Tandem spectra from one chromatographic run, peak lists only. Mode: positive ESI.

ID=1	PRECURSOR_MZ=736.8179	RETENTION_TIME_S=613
Peak m/z,rel_int
734.6724,17
733.6027,18
733.4351,14
714.8312,14
704.9580,14
702.0284,17
634.8934,14
587.5479,22
566.8914,27
532.8896,14
498.8887,38
472.8998,19
468.5459,17
465.2218,26
464.8699,14
463.8932,18
431.9286,20
430.9109,35
410.0314,18
404.9294,17
362.9210,65
336.9135,15
321.2497,21
294.9445,17
227.9573,20
226.9504,100
200.9489,17
158.9576,15
//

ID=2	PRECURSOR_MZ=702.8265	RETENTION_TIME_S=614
Peak m/z,rel_int
700.4937,3
686.8292,2
671.9418,2
659.9193,2
637.2783,2
608.8906,2
566.9034,3
564.9132,2
511.8753,3
498.9019,3
436.8764,2
430.9096,7
429.3591,2
427.8717,2
364.9280,2
363.9235,6
362.9271,22
336.9349,2
295.9360,2
294.9397,14
242.9263,3
227.9585,2
226.9502,100
216.9230,3
158.9629,5
//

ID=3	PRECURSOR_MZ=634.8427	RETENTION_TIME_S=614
Peak m/z,rel_int
633.0462,3
632.4481,3
632.4079,5
445.2564,2
434.9027,2
430.9095,9
395.8969,3
363.9334,3
362.9217,17
337.2455,3
333.1682,3
317.9227,3
294.9381,12
294.8688,3
265.9632,3
249.2230,3
227.9498,3
226.9516,100
226.8305,4
200.9578,5
197.9732,3
179.1020,3
169.0232,3
165.9608,4
160.9637,3
159.9674,4
158.9631,22
90.9767,3
//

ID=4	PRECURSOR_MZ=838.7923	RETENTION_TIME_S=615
Peak m/z,rel_int
795.2520,5
770.8572,5
762.7977,5
651.8386,7
634.8738,7
608.8787,7
566.8911,11
564.8025,5
560.2805,6
499.8910,9
498.8977,31
496.2445,6
469.3495,4
459.0204,5
447.9045,4
431.9113,12
430.9144,100
420.8842,5
363.9248,10
363.0852,4
362.9260,42
315.0467,5
294.9374,16
244.9459,4
234.8940,5
226.9502,53
173.0751,6
158.9612,7
//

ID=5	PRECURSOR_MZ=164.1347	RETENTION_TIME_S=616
Peak m/z,rel_int
150.1208,8
149.1186,22
148.1068,14
147.0997,7
146.0929,9
136.1055,10
135.1029,100
134.0954,54
130.0620,7
122.0934,14
121.0858,5
120.0785,22
115.0523,8
107.0815,7
106.1015,5
106.0646,7
103.0529,9
//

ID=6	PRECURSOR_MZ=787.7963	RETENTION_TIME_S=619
Peak m/z,rel_int
709.4669,19
650.9750,20
567.9571,21
544.9256,19
514.9445,23
472.9510,19
463.9275,19
448.9733,24
447.9550,24
432.9420,19
431.9777,20
430.9629,35
379.9536,32
378.9446,66
376.9297,19
362.9594,81
336.9565,21
332.3284,19
329.0927,19
311.9573,34
294.9733,19
281.9651,19
267.9926,19
265.9861,22
242.9489,19
227.9702,23
226.9748,100
158.9797,47
//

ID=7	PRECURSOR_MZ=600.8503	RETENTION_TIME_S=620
Peak m/z,rel_int
598.4086,14
567.8984,12
559.4313,14
542.1828,12
533.0049,12
530.0729,11
498.8915,18
467.2633,14
463.3653,11
437.8643,12
430.9143,70
423.8970,12
422.8937,11
394.8808,20
393.3004,13
362.9256,43
339.1530,10
307.1750,13
294.9435,16
266.9657,11
265.9665,19
256.9677,11
226.9513,100
200.9502,18
190.9140,12
158.9675,11
135.0000,11
90.9785,14
//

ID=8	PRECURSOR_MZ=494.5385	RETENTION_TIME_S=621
Peak m/z,rel_int
493.0253,19
492.5552,49
492.3935,39
492.3318,38
491.0740,31
490.4348,22
484.9586,44
468.5637,31
465.2567,42
449.3236,31
447.2799,36
429.4551,16
374.2682,27
327.2238,35
288.1555,45
271.9018,47
251.1313,44
243.9330,46
243.8584,41
239.1205,36
237.0630,44
226.9537,100
216.9171,41
204.0997,37
173.0788,65
158.9672,49
143.0289,41
132.9844,61
//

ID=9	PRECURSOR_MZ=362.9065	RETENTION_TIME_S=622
Peak m/z,rel_int
333.2054,9
305.1798,8
305.1381,10
283.8239,6
265.2095,8
243.0479,12
242.1769,4
242.0406,14
240.0539,4
239.1543,5
232.0628,23
231.0619,9
226.9525,22
218.0428,13
206.0548,7
173.0710,16
159.1588,12
158.9638,100
151.1109,15
148.0780,18
91.9645,11
90.9828,14
//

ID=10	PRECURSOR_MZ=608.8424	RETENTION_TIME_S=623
Peak m/z,rel_int
606.2237,14
584.8695,13
572.8703,15
572.3513,15
543.4257,16
469.3394,13
430.9081,35
409.0733,13
404.9146,47
402.9420,16
401.9398,20
340.3146,18
336.9279,48
308.1980,14
294.9411,16
271.9773,13
270.9801,22
268.9367,13
266.9699,16
265.9944,13
265.9623,44
239.0835,16
227.9625,17
226.9544,73
201.9644,13
200.9534,100
197.9738,15
181.0788,12
//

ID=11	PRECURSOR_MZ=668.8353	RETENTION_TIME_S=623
Peak m/z,rel_int
666.3682,16
634.8719,26
625.8331,16
607.4101,18
603.0282,15
566.8934,30
540.9048,17
532.8811,21
487.4247,15
450.8562,15
448.8133,15
447.8990,16
430.9103,47
399.2631,23
395.8901,18
393.9206,19
362.9294,35
361.9469,15
336.9251,16
326.8891,18
294.9380,15
289.0988,15
265.9604,23
258.9208,26
243.9516,17
232.9019,17
226.9509,100
158.9657,38
//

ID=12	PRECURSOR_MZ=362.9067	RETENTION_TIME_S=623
Peak m/z,rel_int
361.2640,16
361.1523,16
330.3076,15
316.1680,11
243.0592,23
241.0559,15
240.0867,13
240.0489,12
235.1263,16
232.0572,12
230.0612,21
226.9532,24
208.8802,11
177.1627,15
165.0593,17
159.9703,16
158.9635,100
156.9439,17
150.9879,9
148.1077,23
123.0444,17
90.9784,24
//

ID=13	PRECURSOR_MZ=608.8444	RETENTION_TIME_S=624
Peak m/z,rel_int
607.2945,9
523.3521,10
497.2477,11
479.3497,9
478.2392,9
431.9230,9
378.9203,13
363.9205,12
362.9189,12
336.9190,26
315.1567,9
297.0381,11
281.9348,10
272.1533,9
270.9702,11
266.9678,11
265.9640,18
249.1629,8
243.9383,9
238.9286,11
226.9502,42
221.1146,9
200.9506,100
158.9670,17
151.1665,9
149.0136,9
129.9875,12
105.9254,9
//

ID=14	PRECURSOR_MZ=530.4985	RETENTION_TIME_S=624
Peak m/z,rel_int
527.2383,16
496.3073,21
474.2956,23
465.3705,24
413.9240,20
395.2470,16
392.2773,19
362.9341,15
329.2419,14
327.2331,16
319.2292,16
294.9366,11
291.1211,14
263.1292,15
260.9314,13
256.9539,26
228.9421,16
227.9464,16
226.9498,100
226.7671,12
216.9470,17
200.9494,13
197.9701,17
165.0490,14
159.9625,23
159.0025,20
158.9644,37
150.1259,16
//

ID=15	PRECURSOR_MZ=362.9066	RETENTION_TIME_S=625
Peak m/z,rel_int
361.2458,8
361.0718,14
358.0416,12
324.1414,13
242.0648,10
240.0687,14
240.0471,12
232.0698,18
230.0600,31
227.9529,14
226.9532,34
226.0399,14
158.9637,100
155.1765,8
148.1164,16
121.0308,15
90.9795,30
//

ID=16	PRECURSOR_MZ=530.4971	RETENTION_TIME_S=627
Peak m/z,rel_int
528.4032,13
527.4567,9
527.3607,15
487.4477,11
486.3938,17
482.3772,20
474.3898,8
473.3067,14
393.3054,12
391.3738,12
362.9403,13
348.9917,13
329.2365,29
328.2333,14
323.8456,7
321.2400,9
307.1793,14
276.9498,14
270.9810,8
227.9480,11
226.9509,100
200.9523,20
158.9646,39
//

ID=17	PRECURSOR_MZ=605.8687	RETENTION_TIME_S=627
Peak m/z,rel_int
603.4121,17
602.5436,14
570.3402,14
543.2737,11
502.8808,15
404.9988,13
379.4305,12
378.9160,12
366.9017,15
337.9345,14
336.9297,19
330.9069,11
273.9342,14
269.9991,13
268.9275,12
266.9644,18
265.9643,75
251.1539,12
250.1645,11
243.9397,16
230.9323,14
227.9600,16
226.9496,52
216.9221,15
200.9534,100
179.1055,12
158.9609,28
129.9857,21
//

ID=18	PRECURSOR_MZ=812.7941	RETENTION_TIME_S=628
Peak m/z,rel_int
718.8688,14
696.8455,14
676.8651,23
608.8828,25
605.8951,14
542.9113,13
540.8947,37
538.9245,13
498.8988,40
494.5514,14
482.1275,14
474.9008,18
472.9015,27
413.2746,17
406.9632,14
404.9151,29
401.9295,16
379.1974,16
363.9149,16
333.9545,22
303.1842,19
270.9774,15
261.0067,15
228.9584,19
226.9523,100
200.9759,16
200.9516,19
150.1298,28
//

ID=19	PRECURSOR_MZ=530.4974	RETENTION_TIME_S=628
Peak m/z,rel_int
527.4377,10
527.3875,11
522.8270,13
473.3105,12
394.3515,11
393.2852,18
373.7297,7
362.9209,14
362.2501,12
362.1706,16
353.8375,6
309.1633,13
294.9348,12
283.9650,8
242.9272,9
228.9614,12
226.9503,100
223.0941,12
222.1825,11
216.9231,15
200.9561,8
190.9281,13
175.9525,13
158.9652,36
129.9905,6
//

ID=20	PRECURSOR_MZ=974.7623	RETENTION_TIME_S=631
Peak m/z,rel_int
758.8607,12
702.8738,22
692.8315,12
634.8737,46
583.8783,12
567.8937,9
566.8896,51
531.2559,12
512.9081,11
508.9270,11
499.9071,11
498.9047,33
495.9326,9
494.5576,27
485.8836,12
481.9653,10
474.9263,10
431.9205,12
430.9148,79
420.9071,12
375.2621,9
362.9251,47
310.9116,12
290.1486,10
242.9238,10
228.9491,10
226.9517,100
158.9685,10
//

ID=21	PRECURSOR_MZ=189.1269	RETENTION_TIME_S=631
Peak m/z,rel_int
187.1246,12
176.0975,11
173.1102,11
172.1140,20
160.0941,12
156.0905,6
150.1212,12
149.1193,48
148.1119,28
147.1012,11
146.0988,10
135.0974,14
134.0962,100
91.0526,13
//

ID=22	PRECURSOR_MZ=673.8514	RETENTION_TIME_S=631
Peak m/z,rel_int
671.5618,15
670.6595,18
670.4482,16
607.4050,19
554.8467,14
485.9143,15
459.3813,14
446.9010,17
442.8796,17
430.2018,18
404.9099,28
402.9658,14
362.9249,13
352.9056,14
331.1125,13
326.9106,17
283.2609,16
265.9667,59
239.9692,23
226.9497,100
216.9186,19
201.9587,13
200.9525,60
195.0055,19
178.1263,20
174.9374,21
158.9651,17
129.9857,16
//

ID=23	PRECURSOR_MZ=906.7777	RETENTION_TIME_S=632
Peak m/z,rel_int
904.5624,9
902.7498,8
866.1451,10
854.8604,11
634.8783,17
632.2192,9
607.3093,9
567.8697,8
566.8925,30
545.3968,10
511.1542,10
510.5515,8
508.9474,8
501.8203,11
498.8989,39
494.5674,8
469.9196,8
431.9190,32
430.9134,100
420.3503,8
381.3144,8
369.2016,10
362.9293,37
294.9437,12
265.9580,10
226.9520,58
216.9148,8
158.9576,9
//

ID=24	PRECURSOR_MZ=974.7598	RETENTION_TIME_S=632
Peak m/z,rel_int
839.8361,13
702.8616,16
684.6080,12
647.8775,14
641.8433,11
634.8757,45
601.2089,12
567.8848,13
566.8875,72
565.8208,12
498.8950,50
494.5749,11
474.9243,14
472.9227,15
469.9314,13
431.9217,19
430.9135,100
406.3390,15
394.3020,13
362.9230,37
354.8884,11
333.9454,11
295.9379,18
294.9399,11
242.9352,12
227.9645,12
226.9502,50
158.9652,15
//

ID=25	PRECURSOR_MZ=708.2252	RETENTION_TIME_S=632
Peak m/z,rel_int
706.6710,5
705.4609,5
686.2565,6
685.2567,7
671.2268,5
670.2428,22
669.2354,38
668.2369,62
668.0941,5
667.7368,7
667.2357,100
667.1669,6
647.0875,5
643.5435,5
566.8817,7
534.9297,5
499.8874,6
472.9141,6
437.1877,5
430.9232,8
404.9160,6
336.9177,12
310.9103,5
294.9327,6
227.9557,6
226.9473,10
159.9626,6
158.9627,6
//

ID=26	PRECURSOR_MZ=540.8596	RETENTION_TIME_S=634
Peak m/z,rel_int
515.8838,7
498.5521,5
498.2899,5
430.9194,14
404.9160,15
402.9671,8
378.9177,8
366.9099,7
364.9378,7
362.9095,13
360.3181,6
336.9237,19
310.9236,6
294.9394,5
279.9793,7
268.9491,6
265.9592,19
246.9056,5
226.9480,33
200.9526,100
197.9696,5
195.1015,8
158.9608,7
149.0035,12
135.0130,7
134.9968,6
129.9877,8
123.0419,7
//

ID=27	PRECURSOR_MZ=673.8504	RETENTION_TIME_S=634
Peak m/z,rel_int
671.6243,23
650.7563,17
605.4504,15
573.3141,15
536.8679,15
437.3367,19
420.8471,15
404.9140,28
367.1844,15
362.9256,22
352.8621,15
336.9245,72
330.2526,15
304.9830,18
295.9348,14
294.9411,23
265.9600,63
265.1137,20
260.2465,18
226.9493,51
215.0278,20
200.9527,100
198.9453,14
197.9920,23
197.9640,32
175.0284,15
158.9599,28
129.9888,22
//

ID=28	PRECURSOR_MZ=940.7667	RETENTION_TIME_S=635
Peak m/z,rel_int
870.2775,23
816.3684,22
804.8265,27
802.8234,27
734.8549,21
702.8845,30
673.8908,20
636.9067,22
634.8671,27
605.9005,22
574.2956,20
573.3253,24
566.8936,39
540.9096,34
537.9237,20
498.9163,28
470.8973,25
446.9097,21
430.9991,21
430.9186,35
420.8870,24
365.3702,22
362.9236,100
294.9367,34
242.9234,24
226.9522,89
203.1059,22
158.9637,49
//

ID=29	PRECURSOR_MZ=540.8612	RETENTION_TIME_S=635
Peak m/z,rel_int
539.3047,12
538.5793,10
537.6329,15
436.4743,6
404.9059,16
404.1454,9
387.2657,14
385.2279,10
366.8934,11
336.9176,12
282.3039,11
268.9597,19
265.9613,26
261.1255,14
242.9239,24
235.1274,9
230.1161,5
226.9498,54
201.9531,15
201.7863,7
200.9516,100
199.9754,13
197.9754,31
197.0704,10
174.9503,16
158.9632,24
130.9907,13
129.9852,37
//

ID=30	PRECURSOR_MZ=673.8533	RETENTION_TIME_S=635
Peak m/z,rel_int
616.4144,18
572.8419,15
524.8628,16
501.2121,14
472.9077,14
447.9200,14
440.9429,19
430.9129,16
421.9124,14
420.8829,15
404.9158,27
401.9559,18
393.2991,14
388.1670,13
377.0996,15
362.9202,18
336.9324,65
310.9329,13
309.0267,13
303.1633,15
268.9303,14
265.9606,43
228.9643,14
226.9506,77
216.9305,14
200.9534,100
158.9590,14
129.9886,18
//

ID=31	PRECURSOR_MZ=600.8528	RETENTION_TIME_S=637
Peak m/z,rel_int
598.9387,8
566.8855,15
558.8519,7
500.9037,7
498.8946,12
486.9363,7
480.5108,7
466.9494,9
460.9432,8
451.8745,7
447.9149,6
430.9528,10
430.9128,16
379.7160,8
362.9268,22
295.9329,8
294.9417,12
293.2140,6
270.9799,6
259.9237,11
232.0882,6
228.9789,7
227.9574,10
226.9527,100
226.8787,8
200.9542,11
159.9806,6
158.9628,13
//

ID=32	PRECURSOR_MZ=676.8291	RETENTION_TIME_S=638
Peak m/z,rel_int
650.8658,17
608.8776,19
583.8722,23
541.8991,19
514.8921,18
472.9038,54
469.9284,17
430.9021,31
406.9458,20
405.9113,20
404.9142,87
401.9271,44
379.9135,18
375.9401,21
372.9747,20
365.9248,18
362.9262,38
336.9272,100
333.9592,18
268.9426,16
266.9692,21
265.9583,41
244.9374,17
242.9295,18
226.9516,61
200.9540,60
158.9630,28
127.1535,17
//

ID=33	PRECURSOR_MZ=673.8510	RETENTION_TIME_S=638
Peak m/z,rel_int
614.5710,10
603.3640,12
598.9528,11
563.5141,10
515.8680,12
507.8714,10
468.1835,11
431.9198,12
430.9065,19
402.9370,11
401.9474,20
378.9035,12
336.9259,36
279.7476,10
277.1407,10
268.9357,13
265.9610,65
264.9204,11
243.0598,14
227.9559,11
226.9520,100
200.9510,93
197.9684,12
172.0170,12
158.9648,29
144.0299,12
130.9903,10
129.9855,27
//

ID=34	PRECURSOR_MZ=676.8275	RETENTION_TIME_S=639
Peak m/z,rel_int
610.4872,16
566.8958,19
540.8915,23
472.9070,97
430.9215,36
419.3539,18
404.9201,47
403.0307,19
401.9348,21
393.2857,16
391.2400,16
379.9152,16
379.1786,15
362.9228,42
358.3672,16
354.8907,20
337.9338,15
337.2215,25
336.9267,100
308.2371,23
265.9659,50
249.1488,15
242.9151,18
226.9529,50
200.9553,51
175.9606,18
159.9712,22
158.9645,25
//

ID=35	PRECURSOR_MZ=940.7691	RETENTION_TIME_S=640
Peak m/z,rel_int
838.8508,21
771.8837,11
771.8339,13
770.8887,16
702.8616,22
651.8745,10
634.8737,30
608.8788,13
605.9105,11
602.9512,13
540.8967,12
515.8749,11
500.8967,10
498.8807,12
474.9361,11
472.9864,13
472.9066,13
467.1312,14
430.9158,32
381.2896,11
362.9258,41
301.2057,12
294.9397,15
275.1147,15
265.9658,12
226.9527,100
158.9633,28
107.9677,14
//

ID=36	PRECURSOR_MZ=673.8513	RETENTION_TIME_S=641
Peak m/z,rel_int
607.2596,12
605.3729,10
603.4452,10
603.0248,10
575.7906,11
540.9016,14
514.8992,10
446.8801,10
405.9367,11
404.9123,17
401.9420,25
375.9429,10
362.9251,22
356.8356,13
336.9279,41
275.1577,15
268.9396,23
266.9730,14
265.9667,45
264.9269,14
242.9193,20
226.9515,100
201.9507,13
200.9517,55
197.9715,20
174.9432,11
158.9637,27
129.9878,10
//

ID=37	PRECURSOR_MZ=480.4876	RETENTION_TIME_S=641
Peak m/z,rel_int
478.3645,52
477.8858,49
468.2591,46
463.2639,56
441.3033,63
424.2921,93
421.2064,69
412.0140,45
357.1552,70
352.9552,100
350.9614,69
339.1357,62
333.8278,46
285.2985,73
284.2842,79
273.2233,59
256.2598,69
242.9245,63
232.0558,86
230.0623,82
229.1817,52
216.9222,65
200.9480,72
187.0434,63
179.0683,61
162.9427,86
158.9636,89
150.1221,72
//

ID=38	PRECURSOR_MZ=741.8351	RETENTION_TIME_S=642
Peak m/z,rel_int
709.4627,17
686.1949,14
604.5001,15
583.8784,13
566.8747,13
540.8723,13
515.8770,15
472.9229,22
472.8939,13
447.9048,16
446.8885,15
439.2101,16
427.1856,13
401.9497,21
399.1040,15
379.9260,15
371.2021,19
352.9111,13
336.9262,36
333.9514,14
313.9369,15
294.9390,16
265.9626,52
227.9531,14
226.9545,100
200.9519,43
177.0946,13
158.9667,14
//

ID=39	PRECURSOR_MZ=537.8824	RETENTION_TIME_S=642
Peak m/z,rel_int
536.3184,13
535.3201,16
474.3974,10
451.2704,10
447.8988,14
407.1796,11
387.3126,14
366.9009,10
363.7893,13
323.0432,13
308.9637,12
298.9225,14
297.1638,14
278.1029,10
271.0984,15
270.9149,14
269.1391,12
265.9663,53
265.1414,17
226.9501,28
200.9497,100
198.9550,10
198.1334,16
197.9822,12
177.1608,14
169.1013,15
158.9656,40
129.9875,48
//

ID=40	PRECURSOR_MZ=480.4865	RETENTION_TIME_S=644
Peak m/z,rel_int
371.1697,52
360.9615,100
350.9705,62
343.2432,68
313.2483,43
310.3070,39
284.2923,48
256.2626,70
226.9477,70
216.9175,86
198.0401,23
181.0780,64
158.9548,49
129.9852,52
104.9894,65
//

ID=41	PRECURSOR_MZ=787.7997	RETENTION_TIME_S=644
Peak m/z,rel_int
734.8137,15
538.9556,14
518.3334,16
498.8932,16
469.9196,13
450.9007,16
446.8851,13
430.9136,18
410.1711,16
406.9128,13
405.9138,15
379.9241,30
378.8999,19
362.9298,35
335.0374,15
325.0659,16
316.0512,13
311.9253,14
294.9392,39
275.0931,14
270.9759,14
242.9335,27
227.9514,16
226.9505,100
200.9458,13
184.0737,16
158.9617,23
129.9875,28
//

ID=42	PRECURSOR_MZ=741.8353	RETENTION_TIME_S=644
Peak m/z,rel_int
650.8442,12
634.8941,14
498.8822,14
490.8601,12
453.8934,14
438.8871,13
404.9160,32
401.9380,14
393.3068,14
363.9281,16
362.9246,12
336.9248,32
334.9463,16
307.1617,16
299.0076,13
294.9380,27
270.9694,15
268.9564,15
267.9671,27
265.9932,15
265.9625,46
256.0519,17
227.9525,13
226.9498,100
201.9465,15
200.9467,40
158.9766,18
129.9921,20
//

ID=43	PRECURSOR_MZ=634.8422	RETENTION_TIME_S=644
Peak m/z,rel_int
498.9519,2
430.9522,4
407.3288,2
363.9716,2
362.9607,11
352.9487,2
294.9635,7
227.9760,5
226.9722,100
200.9693,3
158.9774,22
//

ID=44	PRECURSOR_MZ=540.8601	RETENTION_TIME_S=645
Peak m/z,rel_int
538.1520,9
523.3060,10
502.5350,21
498.7071,5
475.4291,9
337.9606,9
313.2849,6
311.1433,13
309.1979,14
301.2357,11
281.2735,8
268.9560,9
267.0077,14
265.9938,15
263.1436,10
252.9012,8
243.1567,13
237.9892,11
228.9728,9
226.9757,11
218.8419,5
200.9702,100
197.9882,12
158.9744,36
135.0156,12
133.0019,10
129.9930,8
107.9752,14
//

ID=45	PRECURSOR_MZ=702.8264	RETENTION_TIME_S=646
Peak m/z,rel_int
666.5051,2
506.4301,2
498.9493,5
432.9322,2
431.9695,3
430.9513,18
363.9625,3
362.9596,33
294.9645,15
259.9378,2
228.9753,2
227.9742,10
226.9722,100
159.0074,2
158.9782,14
123.0913,2
90.9871,2
//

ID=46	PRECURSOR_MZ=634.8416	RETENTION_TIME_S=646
Peak m/z,rel_int
633.2349,3
586.6031,2
498.9470,2
477.8274,2
430.9440,4
362.9608,20
329.0775,2
294.9665,7
249.1738,2
228.0641,3
227.9722,8
227.1153,2
226.9718,100
194.9953,2
158.9783,28
157.1158,2
//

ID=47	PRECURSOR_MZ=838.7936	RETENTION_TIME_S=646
Peak m/z,rel_int
706.9417,5
702.9265,6
634.9280,17
611.3263,7
573.2132,6
569.0220,6
566.9416,24
565.2919,6
563.9015,5
553.5472,5
502.5442,9
500.9517,7
498.9436,23
488.8976,7
465.4316,6
432.9643,13
431.9540,5
430.9526,100
362.9578,80
361.9793,5
295.9717,7
294.9722,12
249.2178,6
226.9736,47
173.0943,6
160.9811,7
158.9800,6
145.9099,6
//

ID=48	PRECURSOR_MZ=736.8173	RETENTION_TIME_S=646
Peak m/z,rel_int
704.9587,13
702.9695,19
702.9235,16
694.9910,14
650.5045,16
642.9832,16
634.9376,18
608.9236,15
601.2362,14
566.9416,35
541.9537,17
532.4007,14
529.9283,13
516.9106,14
481.3447,13
462.9060,14
437.2621,18
430.9521,67
394.9164,16
364.9746,13
362.9578,42
337.0537,15
326.9328,14
294.9636,30
242.9581,26
227.9755,17
226.9730,100
158.9774,26
//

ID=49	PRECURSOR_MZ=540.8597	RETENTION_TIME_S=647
Peak m/z,rel_int
535.3207,6
502.5526,4
501.3817,5
473.3266,4
437.2580,5
407.3126,6
379.1497,3
378.9599,6
364.2093,6
337.9678,6
336.9551,5
310.9536,8
270.9982,4
269.1763,5
265.9891,5
252.9960,7
233.1689,4
227.0103,3
226.9724,26
226.2823,7
200.9695,100
197.9930,6
195.1204,4
184.9101,7
179.1266,7
178.0096,3
158.9758,11
129.9983,11
//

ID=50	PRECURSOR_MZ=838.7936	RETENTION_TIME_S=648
Peak m/z,rel_int
771.8505,9
770.8487,23
706.4270,7
703.8639,10
702.8683,32
657.3708,6
639.0947,6
636.8854,6
635.9097,6
635.8686,9
634.8795,31
582.8629,6
568.8836,12
567.8877,8
566.8904,100
566.8300,6
505.9985,6
499.9168,7
499.8906,9
498.9004,42
430.9103,59
363.9322,9
362.9253,35
362.2225,6
336.9241,6
294.9415,6
265.9591,7
226.9500,29
//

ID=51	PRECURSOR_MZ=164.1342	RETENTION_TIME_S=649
Peak m/z,rel_int
162.1303,8
150.1283,9
149.1205,35
148.1117,25
147.0965,11
146.0951,11
140.9776,7
137.1452,5
137.1149,12
136.1111,19
135.1038,98
134.0965,100
127.8281,5
121.0861,11
120.0823,19
119.0774,8
118.0611,8
117.0577,7
107.0802,11
106.0646,12
105.0777,8
93.0749,15
//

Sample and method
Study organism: Scleractinia
MS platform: maXis
Study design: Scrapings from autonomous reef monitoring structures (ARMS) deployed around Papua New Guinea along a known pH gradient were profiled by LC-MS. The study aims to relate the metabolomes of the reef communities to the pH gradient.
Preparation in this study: Scrapings from ARMS units extracted and analysed by LC-MS/MS on a Bruker maXis qTOF.
Setting: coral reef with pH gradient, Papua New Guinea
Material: ARMS unit scrapings
Method: maXis qTOF LC-MS
Project: Papua New Guinea pH gradient ARMS
